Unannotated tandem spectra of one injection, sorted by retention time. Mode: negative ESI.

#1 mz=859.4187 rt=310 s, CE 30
x=859.4224 y=100

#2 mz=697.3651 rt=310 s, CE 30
x=697.3685 y=100, x=551.3105 y=23
x=507.5428 y=7, x=443.4957 y=5

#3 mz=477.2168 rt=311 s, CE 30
x=197.1201 y=100

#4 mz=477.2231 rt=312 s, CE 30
x=197.1177 y=100, x=161.0234 y=92

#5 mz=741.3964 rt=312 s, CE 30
x=741.3954 y=100

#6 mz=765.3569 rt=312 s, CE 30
x=719.3491 y=100, x=697.3606 y=41
x=165.0062 y=10

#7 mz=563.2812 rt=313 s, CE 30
x=563.2824 y=100, x=161.0246 y=62
x=164.0717 y=41, x=356.1889 y=19
x=354.2121 y=17

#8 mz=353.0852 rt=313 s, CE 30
x=191.0560 y=100

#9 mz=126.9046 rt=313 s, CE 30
x=126.9048 y=100

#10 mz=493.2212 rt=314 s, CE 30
x=293.1761 y=100, x=325.2030 y=38
x=249.1865 y=22, x=140.1924 y=9

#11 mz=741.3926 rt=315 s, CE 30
x=741.3929 y=100

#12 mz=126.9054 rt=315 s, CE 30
x=126.9047 y=100

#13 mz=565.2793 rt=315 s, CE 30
x=565.2960 y=100

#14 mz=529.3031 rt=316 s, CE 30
x=293.2148 y=100

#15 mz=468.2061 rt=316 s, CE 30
x=388.2509 y=100, x=164.0720 y=41

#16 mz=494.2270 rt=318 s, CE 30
x=294.1813 y=100, x=326.2057 y=59
x=293.1750 y=45

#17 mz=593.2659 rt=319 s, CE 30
x=593.2638 y=100, x=121.0305 y=14

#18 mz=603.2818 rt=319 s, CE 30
x=603.2832 y=100, x=161.0240 y=80
x=129.0906 y=21

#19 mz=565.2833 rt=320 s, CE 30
x=565.2957 y=100

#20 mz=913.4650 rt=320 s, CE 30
x=913.4681 y=100

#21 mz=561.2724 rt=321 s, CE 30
x=161.0243 y=100, x=561.2752 y=52
x=179.0343 y=29, x=129.5498 y=19

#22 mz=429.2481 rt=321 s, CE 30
x=224.6969 y=100

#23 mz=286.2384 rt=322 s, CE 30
x=283.0924 y=100

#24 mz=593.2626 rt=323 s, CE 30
x=593.2653 y=100

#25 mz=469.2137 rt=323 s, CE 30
x=389.2560 y=100

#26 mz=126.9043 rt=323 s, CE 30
x=126.9055 y=100

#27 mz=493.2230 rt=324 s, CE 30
x=293.1749 y=100, x=325.2021 y=52
x=249.1863 y=29, x=275.1659 y=17

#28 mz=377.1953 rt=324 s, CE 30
x=197.1199 y=100

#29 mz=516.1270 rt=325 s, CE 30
x=191.0561 y=100, x=179.0353 y=83
x=174.0501 y=50, x=353.0857 y=50
x=173.0470 y=49

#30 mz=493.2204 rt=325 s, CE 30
x=293.1774 y=100, x=325.2033 y=45
x=249.1843 y=36, x=350.4080 y=8

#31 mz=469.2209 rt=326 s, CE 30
x=469.2241 y=100, x=155.4550 y=40

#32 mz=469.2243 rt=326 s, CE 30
x=469.2251 y=100

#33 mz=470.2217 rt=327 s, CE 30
x=390.2672 y=100, x=164.0705 y=50
x=167.3460 y=15

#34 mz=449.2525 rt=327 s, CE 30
x=161.0236 y=100, x=163.0291 y=20
x=287.2180 y=19, x=286.2122 y=18
x=162.0252 y=16

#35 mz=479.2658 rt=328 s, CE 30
x=161.0244 y=100, x=285.2090 y=16
x=447.2406 y=15, x=429.2244 y=14

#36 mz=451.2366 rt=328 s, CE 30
x=162.0272 y=100

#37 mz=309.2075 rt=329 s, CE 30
x=197.1200 y=100, x=167.2586 y=39

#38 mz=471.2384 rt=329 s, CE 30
x=471.2415 y=100

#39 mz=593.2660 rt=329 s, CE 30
x=593.2665 y=100

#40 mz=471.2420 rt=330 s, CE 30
x=471.2393 y=100

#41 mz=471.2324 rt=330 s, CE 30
x=161.0238 y=100, x=179.0357 y=55

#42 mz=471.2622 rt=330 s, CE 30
x=471.2391 y=100

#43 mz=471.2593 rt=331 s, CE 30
x=161.0230 y=100

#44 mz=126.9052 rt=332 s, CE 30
x=126.9030 y=100

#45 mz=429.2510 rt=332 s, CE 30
x=228.5336 y=100, x=174.7717 y=85

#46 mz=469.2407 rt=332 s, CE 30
x=161.0241 y=100

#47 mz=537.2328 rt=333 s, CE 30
x=375.0672 y=100, x=451.2339 y=31
x=431.2396 y=21

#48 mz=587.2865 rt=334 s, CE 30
x=587.2837 y=100, x=161.0240 y=77

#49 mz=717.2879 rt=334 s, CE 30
x=555.2659 y=100, x=173.0449 y=64
x=335.0739 y=53, x=323.7939 y=47

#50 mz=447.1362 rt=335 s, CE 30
x=447.1352 y=100, x=161.0241 y=93
x=179.0341 y=16, x=429.2311 y=13

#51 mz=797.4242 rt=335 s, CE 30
x=797.4195 y=100, x=753.3887 y=32
x=257.3141 y=6

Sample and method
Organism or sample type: Ipomoea batatas
Mass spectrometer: Shimadzu LCMS-9030
This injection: method: reversed-phase C18, negative mode, Shimadzu LCMS-9030 qTOF; extract: 80% methanol; material: leaves; strain: Blesbok; chromatography: Reversed phase; Shim pack Velox C18 (100 x 2.1 mm, 2.7 um)
Title: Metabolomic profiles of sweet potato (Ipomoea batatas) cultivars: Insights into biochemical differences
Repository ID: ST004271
